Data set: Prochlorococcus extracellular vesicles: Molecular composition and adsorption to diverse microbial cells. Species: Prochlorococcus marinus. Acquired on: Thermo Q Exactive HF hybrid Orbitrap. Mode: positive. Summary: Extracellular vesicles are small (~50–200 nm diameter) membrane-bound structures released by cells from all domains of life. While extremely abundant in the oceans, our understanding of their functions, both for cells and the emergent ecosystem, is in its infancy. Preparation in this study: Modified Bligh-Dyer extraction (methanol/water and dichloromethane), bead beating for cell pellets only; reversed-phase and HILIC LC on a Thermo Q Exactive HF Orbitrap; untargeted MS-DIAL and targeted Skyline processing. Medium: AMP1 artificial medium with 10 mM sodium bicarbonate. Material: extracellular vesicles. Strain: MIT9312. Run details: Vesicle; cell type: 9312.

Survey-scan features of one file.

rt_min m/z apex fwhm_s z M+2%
18.52 152.039 5.1e4 198 - -
18.52 122.097 4.4e4 51 - -
18.52 121.076 4.2e4 94 - -
18.55 492.903 4.0e4 8 - -
18.56 140.021 2.1e5 384 - -
18.56 208.133 4.1e4 8 - -
18.56 141.014 4.0e4 79 - -
18.56 484.901 3.9e4 4 - -
18.58 178.109 4.6e4 49 - -
18.59 206.077 1.1e5 411 - -
18.59 115.060 5.1e4 22 - -
18.59 113.046 4.3e4 41 - -
18.61 188.093 4.7e4 145 - -
18.61 142.123 4.4e4 9 - -
18.61 117.103 3.8e4 9 - -
18.67 298.957 5.7e4 177 - -
18.67 158.096 4.2e4 13 - -
18.67 324.936 3.8e4 10 - -
18.69 131.118 1.2e5 380 - -
18.69 142.119 4.4e4 8 - -
18.70 162.103 4.2e4 137 - -
18.72 128.118 2.3e5 4 - -
18.72 212.986 8.4e4 193 - -
18.72 86.084 7.2e4 23 - -
18.72 210.072 5.8e4 238 - -
18.72 102.075 5.2e4 68 - -
18.72 172.072 3.9e4 14 - -
18.74 419.937 7.3e4 161 - -
18.75 260.964 8.0e4 127 - -
18.75 476.888 6.1e4 142 - -
18.75 313.143 4.5e4 44 - -
18.77 391.284 1.9e5 7 - -
18.77 244.263 1.8e5 4 - -
18.77 452.395 1.4e5 7 - -
18.77 420.332 6.7e4 17 - -
18.77 339.345 6.6e4 24 - -
18.77 245.201 5.7e4 9 - -
18.77 164.930 4.2e4 190 - -
18.77 541.877 4.2e4 22 - -
18.78 87.092 2.7e5 7 - -
18.80 97.992 3.8e5 394 - -
18.80 172.153 4.1e4 37 - -
18.81 171.088 3.8e4 41 - -
18.83 276.975 3.3e5 258 - -
18.85 470.922 4.3e4 31 - -
18.85 187.126 4.1e4 9 - -
18.85 232.984 3.9e4 21 - -
18.86 193.057 1.0e5 284 - -
18.86 88.087 4.0e4 53 - -
18.88 175.119 1.0e5 22 - -
18.88 241.155 4.7e4 14 - -
18.91 179.010 4.4e4 114 - -
18.91 438.379 4.0e4 7 - -
18.94 153.066 3.9e4 10 - -
18.97 139.050 5.1e4 21 - -
18.99 127.098 3.8e4 26 - -
19.00 320.964 8.2e4 190 - -
19.02 142.052 2.4e5 413 - -
19.02 181.048 1.9e5 372 - -
19.02 385.955 1.2e5 282 - -
19.02 526.882 7.2e4 210 1 -
19.02 406.935 7.1e4 179 - -
19.02 146.118 4.0e4 37 - -
19.03 400.931 1.3e5 275 - -
19.03 492.903 3.8e4 17 - -
19.07 147.113 4.0e4 44 - -
19.07 154.005 3.8e4 14 - -
19.08 464.894 5.6e4 143 - -
19.08 305.988 4.1e4 42 - -
19.13 284.988 6.0e4 171 - -
19.13 520.877 4.9e4 113 - -
19.13 578.794 4.2e4 13 - -
19.13 604.846 4.2e4 30 - -
19.18 364.943 4.1e4 54 - -
19.18 588.869 3.9e4 73 - -
19.18 140.015 3.8e4 42 - -
19.21 363.946 5.1e4 108 - -
19.21 187.098 4.1e4 42 - -
19.25 165.064 1.7e5 8 - -
19.25 180.113 4.1e4 74 - -
19.27 208.039 2.1e5 385 - -
19.27 339.345 3.8e4 26 - -
19.32 278.972 6.1e4 186 - -
19.32 212.074 4.1e4 17 - -
19.32 144.081 3.9e4 13 - -
19.33 129.070 5.0e4 226 - -
19.33 587.453 4.3e4 21 - -
19.33 169.072 4.0e4 27 - -
19.33 158.027 3.9e4 25 - -
19.38 128.093 7.4e4 98 - -
19.41 99.069 5.0e4 233 - -
19.43 165.077 7.0e4 20 - -
19.44 137.090 4.3e4 27 - -
19.44 146.118 3.9e4 28 - -
19.46 99.067 1.6e5 463 - -
19.46 360.912 9.6e4 204 - -
19.46 484.901 4.1e4 49 - -
19.46 193.065 3.8e4 8 - -
19.47 111.067 3.5e5 412 - -
19.47 262.907 4.6e4 23 - -
